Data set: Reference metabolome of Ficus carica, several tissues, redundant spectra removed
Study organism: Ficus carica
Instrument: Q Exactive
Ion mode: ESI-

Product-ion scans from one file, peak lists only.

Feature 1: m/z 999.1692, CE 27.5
505.0986|100
300.0273|73
271.0246|38
301.0345|28
255.0298|18
506.1018|9
151.0036|7
243.0294|7

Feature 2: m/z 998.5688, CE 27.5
553.0052|100
190.1312|92
406.9104|80
308.0769|79
219.1936|72

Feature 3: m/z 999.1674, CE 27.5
505.0984|100
300.0272|74
271.0245|37
301.0343|26
255.0297|18
506.1017|10
243.0296|7
151.0035|6

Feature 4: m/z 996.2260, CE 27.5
609.1456|100
300.0272|64
271.0246|33
301.0345|26
255.0297|14
610.1487|11
151.0036|7
243.0296|5

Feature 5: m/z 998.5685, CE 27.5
463.2253|100
85.1193|97
838.1650|96
620.1110|92
311.2961|83
118.9587|75

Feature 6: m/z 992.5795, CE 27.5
300.9549|100
356.0484|79
122.1118|77
301.9744|75
413.9854|73

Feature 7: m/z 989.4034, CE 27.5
217.0719|100
989.4031|66
285.1346|53
301.1659|51
161.0637|8
134.9941|6
203.0569|6
526.1460|6
136.9732|5
218.0738|4

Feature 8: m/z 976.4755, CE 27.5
211.1336|100
277.2173|98
707.4397|22
174.0169|15
175.0247|15
447.2219|11
513.3088|11
173.0091|10
142.9982|10
763.4270|10
112.9881|9
429.2137|9
253.0924|8
745.4114|8
115.0033|7
278.2215|5
88.9880|5
133.0147|5
917.9556|5
99.1317|4
184.0892|4

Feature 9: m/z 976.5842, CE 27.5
869.4801|100
906.9039|91
120.9633|73
133.0394|70

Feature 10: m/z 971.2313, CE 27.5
177.0193|100
381.0828|30
167.0350|23
152.0116|12
133.0297|9
108.0218|6

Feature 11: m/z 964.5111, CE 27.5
211.1334|100
277.2165|97
279.2334|61
397.1340|60
212.1372|51
89.0247|42
447.2524|40
78.9589|38
467.2039|38
528.0878|37
373.3546|34
116.9288|34

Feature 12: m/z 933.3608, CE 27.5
167.0349|100
152.0115|51
108.0217|23
123.0452|9
501.1613|9

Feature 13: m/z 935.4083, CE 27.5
643.2046|100
644.2074|19
511.1626|8
510.1555|6

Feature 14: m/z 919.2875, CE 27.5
447.0930|100
327.0508|94
357.0614|24
299.0558|18
297.0403|14
133.0294|12
298.0478|9
448.0965|9
284.0323|8
328.0542|8
285.0404|6

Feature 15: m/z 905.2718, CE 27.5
463.0880|100
300.0273|66
301.0345|29
271.0246|27
255.0296|15
464.0908|11
151.0036|7
441.1755|5
243.0295|5

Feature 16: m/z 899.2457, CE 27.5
191.0560|100
353.0873|20
85.0295|6
167.0349|4

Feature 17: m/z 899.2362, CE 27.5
609.1458|100
300.0273|58
271.0246|29
301.0345|26
255.0297|16
610.1488|14
151.0036|7
243.0300|4

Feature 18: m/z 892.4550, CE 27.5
277.2190|100
171.1031|99
205.1592|72
397.1333|52
737.8220|50
731.4697|45
71.0138|44
687.8253|42
355.6634|40

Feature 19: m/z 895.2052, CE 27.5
505.0985|100
300.0273|69
271.0246|31
301.0345|28
255.0296|14
506.1015|12
345.1088|10
159.0452|8
203.0351|7
151.0036|7
243.0292|6
132.0456|6

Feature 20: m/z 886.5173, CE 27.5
61.9883|100

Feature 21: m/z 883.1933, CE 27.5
473.1091|100
311.0557|71
283.0613|33
159.0453|32
203.0350|27
413.0879|16
474.1131|14
341.0666|13
117.0342|10
135.0453|9
323.0566|9
312.0594|6
395.2149|5
101.0245|5
348.4027|5

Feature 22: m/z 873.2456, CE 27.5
347.1287|100
625.1917|30
445.1295|26
607.1820|21
348.1323|8
173.0605|6
332.1050|5
375.1599|5
463.1409|4
626.1951|4
331.0968|4
185.0608|4

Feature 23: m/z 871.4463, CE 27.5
229.0867|100
206.0220|20
174.0321|18
230.0898|8

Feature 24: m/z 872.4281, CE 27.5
61.9883|100

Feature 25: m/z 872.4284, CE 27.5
61.9883|100

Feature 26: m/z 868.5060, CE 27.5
61.9883|100

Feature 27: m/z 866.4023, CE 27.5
61.9883|100

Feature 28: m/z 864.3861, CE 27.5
61.9883|100

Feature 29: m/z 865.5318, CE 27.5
277.2171|100
309.2068|59
291.1965|31
253.0929|13
278.2204|9
235.0822|7
310.2093|5
71.0137|4
171.1030|4

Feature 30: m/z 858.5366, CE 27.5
84.0091|100
277.2170|63
82.9542|23
84.9512|9
61.9883|5
122.9758|5

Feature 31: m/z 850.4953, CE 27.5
61.9883|100

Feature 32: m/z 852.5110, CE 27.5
61.9883|100

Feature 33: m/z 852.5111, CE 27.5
61.9883|100

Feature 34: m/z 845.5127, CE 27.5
61.9883|100
125.0972|14
187.0975|11
782.5146|5

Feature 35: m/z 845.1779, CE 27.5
201.0192|100
202.0225|6
117.0346|5

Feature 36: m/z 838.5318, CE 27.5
61.9883|100

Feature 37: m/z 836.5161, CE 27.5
61.9883|100

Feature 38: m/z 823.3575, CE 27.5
116.9286|100
115.9208|59
99.9258|58
787.3363|21
823.3563|20
96.9601|9
367.0853|8
277.2170|7
788.3353|6
318.0046|6
515.1236|6
183.1393|5
99.0088|5
71.0138|5
117.9289|5
156.9597|4
100.9337|4

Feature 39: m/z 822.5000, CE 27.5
61.9883|100

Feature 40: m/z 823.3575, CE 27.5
116.9286|100
115.9208|56
99.9258|50
787.3352|15
823.3552|12
277.2165|9
96.9599|7
318.0049|7
788.3392|6
117.9286|5
71.0138|4
